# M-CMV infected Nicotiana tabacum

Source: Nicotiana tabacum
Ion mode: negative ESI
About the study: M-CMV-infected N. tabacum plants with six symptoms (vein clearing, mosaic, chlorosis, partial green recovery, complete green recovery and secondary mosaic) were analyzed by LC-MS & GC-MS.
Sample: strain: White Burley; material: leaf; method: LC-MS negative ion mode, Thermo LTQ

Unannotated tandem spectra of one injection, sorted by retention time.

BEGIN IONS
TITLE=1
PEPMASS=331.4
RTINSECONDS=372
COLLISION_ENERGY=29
313.3 100
314.3 22
331.3 25
END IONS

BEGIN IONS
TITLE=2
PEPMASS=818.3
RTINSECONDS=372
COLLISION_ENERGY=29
283.2 24
327.3 39
328.4 9
506.6 35
507.6 10
670.8 12
671.5 29
687.8 9
697.6 100
698.5 24
727.8 16
728.7 8
740.7 10
741.5 20
742.8 17
756.1 11
756.7 86
784.9 9
END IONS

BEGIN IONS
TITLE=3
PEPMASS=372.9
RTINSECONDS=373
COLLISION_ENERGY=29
331.4 6
341.3 100
355.3 12
359.3 30
END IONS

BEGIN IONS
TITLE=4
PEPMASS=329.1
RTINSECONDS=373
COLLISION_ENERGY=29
255.3 4
284.3 5
285.3 18
297.3 8
310.6 14
311.3 100
312.3 32
END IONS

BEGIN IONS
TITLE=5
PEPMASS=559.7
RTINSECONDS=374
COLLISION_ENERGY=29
427.4 100
428.4 33
END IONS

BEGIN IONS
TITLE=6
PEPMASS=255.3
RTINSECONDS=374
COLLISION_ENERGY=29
237.3 19
238.3 4
255.2 100
END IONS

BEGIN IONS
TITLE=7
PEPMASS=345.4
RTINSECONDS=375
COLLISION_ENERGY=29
313.2 100
314.2 25
331.3 29
332.4 8
END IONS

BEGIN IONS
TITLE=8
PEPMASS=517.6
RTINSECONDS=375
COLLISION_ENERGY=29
384.7 6
385.4 69
386.4 17
427.5 100
428.5 30
487.4 7
517.6 8
END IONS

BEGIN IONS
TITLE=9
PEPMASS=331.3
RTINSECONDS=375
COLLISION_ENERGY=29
313.4 100
314.4 19
331.3 24
END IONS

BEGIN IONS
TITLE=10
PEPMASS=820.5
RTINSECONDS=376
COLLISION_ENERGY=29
671.6 46
672.7 25
673.6 24
697.6 98
698.6 75
699.6 100
700.6 13
741.6 11
742.6 9
743.5 11
756.7 96
757.7 63
758.7 50
END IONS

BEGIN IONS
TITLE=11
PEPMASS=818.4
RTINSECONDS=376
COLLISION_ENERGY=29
671.0 5
671.6 36
697.6 100
698.6 19
741.6 13
756.7 90
END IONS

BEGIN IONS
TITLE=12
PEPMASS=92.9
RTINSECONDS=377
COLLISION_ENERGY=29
91.7 14
92.9 100
END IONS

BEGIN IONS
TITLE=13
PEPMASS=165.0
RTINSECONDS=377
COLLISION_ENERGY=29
73.7 15
83.9 14
86.9 26
91.9 10
92.9 52
99.8 22
100.7 47
101.9 15
102.8 12
120.8 69
131.9 13
132.8 100
133.9 14
135.7 22
136.9 48
146.9 15
148.9 20
165.0 25
END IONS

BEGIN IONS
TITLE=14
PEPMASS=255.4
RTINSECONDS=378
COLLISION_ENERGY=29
88.8 2
171.1 3
193.0 3
209.9 2
211.1 9
212.1 8
223.1 4
224.2 3
225.1 3
228.0 3
234.4 4
236.6 12
237.4 47
238.3 5
241.4 2
255.2 100
END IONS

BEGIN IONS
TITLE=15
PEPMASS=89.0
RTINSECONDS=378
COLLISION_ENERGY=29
70.9 1
88.8 100
END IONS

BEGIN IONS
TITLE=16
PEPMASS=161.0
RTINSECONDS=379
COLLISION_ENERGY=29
58.9 15
70.8 7
72.8 21
82.8 8
84.9 18
88.8 37
96.8 40
98.6 11
100.8 20
112.8 10
114.8 14
116.7 69
130.9 100
132.3 10
132.9 37
140.9 5
142.9 20
161.0 23
END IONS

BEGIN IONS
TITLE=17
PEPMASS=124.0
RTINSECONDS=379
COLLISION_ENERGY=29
58.9 4
59.7 6
61.7 69
79.2 24
79.9 36
90.7 19
92.8 5
95.9 3
96.9 9
104.8 14
123.8 100
END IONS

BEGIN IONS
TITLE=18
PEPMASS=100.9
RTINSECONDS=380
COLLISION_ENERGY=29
56.8 3
100.9 100
END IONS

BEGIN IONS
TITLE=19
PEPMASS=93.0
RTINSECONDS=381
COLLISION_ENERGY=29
73.9 1
92.8 100
END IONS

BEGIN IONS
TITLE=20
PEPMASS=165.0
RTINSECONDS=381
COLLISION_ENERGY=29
73.8 20
74.9 13
83.9 16
86.9 24
91.9 15
92.8 58
99.7 28
100.7 52
101.8 14
120.8 33
132.1 13
132.9 100
134.0 14
136.0 22
137.0 59
147.0 12
148.8 27
165.0 25
END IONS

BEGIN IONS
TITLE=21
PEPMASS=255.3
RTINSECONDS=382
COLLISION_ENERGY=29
89.0 2
135.9 3
161.1 3
192.9 2
194.1 2
196.9 2
210.3 3
211.2 7
212.3 4
219.2 2
223.0 7
225.3 2
228.3 2
236.7 3
237.3 29
238.1 3
240.8 3
255.2 100
END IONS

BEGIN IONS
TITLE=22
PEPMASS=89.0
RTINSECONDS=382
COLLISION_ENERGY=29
88.7 100
END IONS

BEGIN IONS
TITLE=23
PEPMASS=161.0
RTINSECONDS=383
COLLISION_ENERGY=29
58.7 11
70.8 5
72.9 18
82.8 8
84.7 20
86.8 6
88.8 35
96.9 38
99.0 7
100.6 20
112.8 10
114.7 16
116.8 51
128.7 5
130.8 100
132.9 37
143.0 19
160.8 22
END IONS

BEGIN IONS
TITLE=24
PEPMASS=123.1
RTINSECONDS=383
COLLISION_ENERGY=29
58.8 4
59.7 2
77.9 4
79.0 1
79.8 2
90.7 4
93.8 3
96.0 1
103.9 4
104.9 2
105.9 1
122.8 100
END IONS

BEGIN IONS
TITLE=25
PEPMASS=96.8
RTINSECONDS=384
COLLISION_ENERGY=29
52.7 3
96.7 100
END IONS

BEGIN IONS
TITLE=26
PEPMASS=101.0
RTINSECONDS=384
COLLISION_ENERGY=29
56.8 1
72.9 1
100.9 100
END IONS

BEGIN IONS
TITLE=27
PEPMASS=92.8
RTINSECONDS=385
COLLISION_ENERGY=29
60.9 1
92.7 100
END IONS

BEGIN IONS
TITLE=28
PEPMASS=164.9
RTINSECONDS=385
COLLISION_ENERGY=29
73.7 17
74.9 17
83.9 12
86.9 27
92.9 56
99.9 26
100.8 52
101.9 15
102.9 16
120.8 30
132.0 23
132.9 100
134.0 17
136.0 15
137.0 77
146.8 16
148.8 40
164.9 18
END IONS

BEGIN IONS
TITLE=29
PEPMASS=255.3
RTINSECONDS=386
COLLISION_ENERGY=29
160.0 2
161.1 3
183.2 5
200.9 2
211.0 15
212.1 6
225.1 4
228.0 4
233.4 3
235.0 2
237.0 43
238.0 11
240.9 6
242.0 14
243.1 8
245.4 2
249.0 15
255.3 100
END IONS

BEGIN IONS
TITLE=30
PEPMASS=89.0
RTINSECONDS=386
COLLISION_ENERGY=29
87.7 8
88.7 100
END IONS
